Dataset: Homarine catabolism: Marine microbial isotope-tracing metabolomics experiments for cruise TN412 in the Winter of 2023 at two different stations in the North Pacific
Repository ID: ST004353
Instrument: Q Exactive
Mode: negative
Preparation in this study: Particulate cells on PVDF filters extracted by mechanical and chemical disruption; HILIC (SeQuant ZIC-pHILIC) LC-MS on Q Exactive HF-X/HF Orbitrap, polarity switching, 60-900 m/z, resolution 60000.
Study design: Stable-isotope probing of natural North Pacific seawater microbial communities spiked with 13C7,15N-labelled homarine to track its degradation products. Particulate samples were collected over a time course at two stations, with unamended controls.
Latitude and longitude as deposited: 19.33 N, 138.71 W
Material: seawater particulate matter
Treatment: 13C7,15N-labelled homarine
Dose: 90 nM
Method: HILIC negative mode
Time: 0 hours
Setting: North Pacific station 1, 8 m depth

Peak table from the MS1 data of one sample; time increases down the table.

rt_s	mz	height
794	100.985	2.3e5
794	61.027	5.6e4
794	72.992	4.2e4
794	112.998	3.8e4
795	194.939	4.2e4
795	212.876	2.9e4
796	95.979	8.6e4
796	314.886	4.6e4
796	86.024	3.8e4
796	190.918	3.0e4
796	93.017	2.2e4
796	234.932	2.2e4
797	148.961	2.8e4
797	116.959	2.7e4
798	272.019	4.4e4
798	288.887	3.8e4
798	238.889	2.9e4
798	113.023	1.8e4
799	61.002	1.5e5
799	322.862	3.0e4
800	132.056	1.4e5
800	109.040	1.2e5
800	91.029	1.1e5
800	83.024	1.1e5
800	65.013	7.3e4
800	138.941	2.2e4
801	166.957	9.9e4
801	339.904	4.3e4
801	118.022	2.7e4
801	133.032	2.3e4
803	129.018	6.1e4
803	323.029	4.1e4
804	61.027	7.4e4
805	165.019	1.1e5
805	123.715	2.6e4
807	172.970	3.9e4
807	114.935	3.0e4
807	290.903	2.6e4
808	61.004	6.1e4
809	188.939	2.3e5
